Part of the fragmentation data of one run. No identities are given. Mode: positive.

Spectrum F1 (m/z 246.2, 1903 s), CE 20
- 246.2  100

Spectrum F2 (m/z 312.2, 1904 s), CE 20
- 91.1  100
- 149.0  34

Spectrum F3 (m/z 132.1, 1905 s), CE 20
- 86.1  100
- 89.1  25

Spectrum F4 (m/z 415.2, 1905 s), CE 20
- 119.1  100

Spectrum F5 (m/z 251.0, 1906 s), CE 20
- 242.0  100
- 224.0  78
- 197.0  61
- 251.0  44

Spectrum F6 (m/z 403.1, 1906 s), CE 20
- 385.1  100
- 403.1  90

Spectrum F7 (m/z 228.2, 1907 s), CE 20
- 95.1  100
- 83.1  53
- 81.1  51
- 109.1  43
- 69.1  38
- 67.1  38

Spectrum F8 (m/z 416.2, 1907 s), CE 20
- 119.1  100
- 135.1  26

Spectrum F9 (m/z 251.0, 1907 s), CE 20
- 224.0  100
- 242.0  82
- 197.0  77
- 251.0  69

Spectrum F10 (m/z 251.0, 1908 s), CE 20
- 224.0  100
- 242.0  62
- 251.0  51
- 197.0  46

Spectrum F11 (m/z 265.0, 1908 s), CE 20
- 251.0  100
- 242.0  71
- 224.0  68
- 252.0  47
- 197.0  22

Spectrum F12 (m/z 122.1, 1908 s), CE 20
- 122.1  100

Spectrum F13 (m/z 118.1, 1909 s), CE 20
- 72.1  100
- 70.1  23

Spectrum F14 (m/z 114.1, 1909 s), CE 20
- 114.1  100
- 70.1  66

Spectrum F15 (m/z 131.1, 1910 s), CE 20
- 86.1  100

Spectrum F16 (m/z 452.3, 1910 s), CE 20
- 337.3  100

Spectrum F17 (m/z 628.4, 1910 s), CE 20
- 628.4  100

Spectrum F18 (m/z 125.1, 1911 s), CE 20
- 125.1  100

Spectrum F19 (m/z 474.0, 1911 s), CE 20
- 474.0  100
- 465.0  95

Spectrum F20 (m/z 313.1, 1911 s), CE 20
- 91.1  100
- 311.2  46
- 297.3  30

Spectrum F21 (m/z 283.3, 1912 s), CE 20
- 73.0  100

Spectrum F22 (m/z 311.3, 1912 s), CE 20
- 91.1  100
- 149.0  41
- 311.2  23

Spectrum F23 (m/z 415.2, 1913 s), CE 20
- 119.1  100

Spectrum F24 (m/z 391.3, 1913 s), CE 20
- 149.0  100

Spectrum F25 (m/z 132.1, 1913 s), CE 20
- 86.1  100

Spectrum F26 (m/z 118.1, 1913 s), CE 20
- 72.1  100

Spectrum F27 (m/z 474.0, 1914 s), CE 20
- 474.0  100

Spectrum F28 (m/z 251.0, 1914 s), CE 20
- 224.0  100
- 242.0  69
- 251.0  38
- 197.0  38

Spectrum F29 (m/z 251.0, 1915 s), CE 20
- 224.0  100
- 242.0  82
- 197.0  64
- 251.0  54

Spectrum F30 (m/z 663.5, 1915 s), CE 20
- 663.5  100

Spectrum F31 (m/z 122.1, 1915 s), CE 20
- 122.1  100

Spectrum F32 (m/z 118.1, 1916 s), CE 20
- 72.1  100

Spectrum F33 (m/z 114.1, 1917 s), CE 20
- 114.1  100
- 70.1  99

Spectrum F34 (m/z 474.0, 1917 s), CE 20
- 474.0  100

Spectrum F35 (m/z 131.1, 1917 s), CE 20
- 86.1  100

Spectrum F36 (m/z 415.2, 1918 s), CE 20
- 119.1  100

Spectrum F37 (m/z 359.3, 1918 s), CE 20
- 163.1  100

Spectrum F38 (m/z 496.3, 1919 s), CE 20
- 496.4  100

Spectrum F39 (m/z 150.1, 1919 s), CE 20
- 150.1  100
- 95.1  62

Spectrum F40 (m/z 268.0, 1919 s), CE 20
- 251.0  100
- 224.0  54
- 242.0  43
- 252.0  25

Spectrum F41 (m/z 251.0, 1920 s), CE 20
- 242.0  100
- 224.0  98
- 197.0  90
- 251.0  62

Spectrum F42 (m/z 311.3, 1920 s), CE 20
- 91.1  100
- 311.2  25

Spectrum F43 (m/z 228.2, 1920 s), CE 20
- 95.1  100

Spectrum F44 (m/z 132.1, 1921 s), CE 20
- 86.1  100

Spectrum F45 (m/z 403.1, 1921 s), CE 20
- 403.1  100
- 385.1  73

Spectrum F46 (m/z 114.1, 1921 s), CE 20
- 114.1  100
- 70.1  88

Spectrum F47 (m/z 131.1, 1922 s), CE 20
- 86.1  100

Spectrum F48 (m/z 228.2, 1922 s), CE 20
- 95.1  100
- 67.1  66
- 81.1  66
- 109.1  65
- 100.1  61

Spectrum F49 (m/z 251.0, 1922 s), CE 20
- 224.0  100
- 197.0  76
- 242.0  72
- 251.0  51

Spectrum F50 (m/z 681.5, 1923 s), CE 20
- 663.5  100
- 664.5  43
- 607.4  22
- 665.5  16

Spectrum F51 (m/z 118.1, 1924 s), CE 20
- 72.1  100
- 70.1  18

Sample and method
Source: Homo sapiens
Instrument: Bruker Impact II QqTOF
Study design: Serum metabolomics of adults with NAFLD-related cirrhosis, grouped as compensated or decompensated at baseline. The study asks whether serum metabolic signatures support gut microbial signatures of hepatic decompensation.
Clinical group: compensated NAFLD-related cirrhosis
Material: serum
Method: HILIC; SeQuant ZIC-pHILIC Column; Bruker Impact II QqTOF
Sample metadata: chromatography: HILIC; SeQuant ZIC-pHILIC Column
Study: Cirrhosis-related metabolomics study
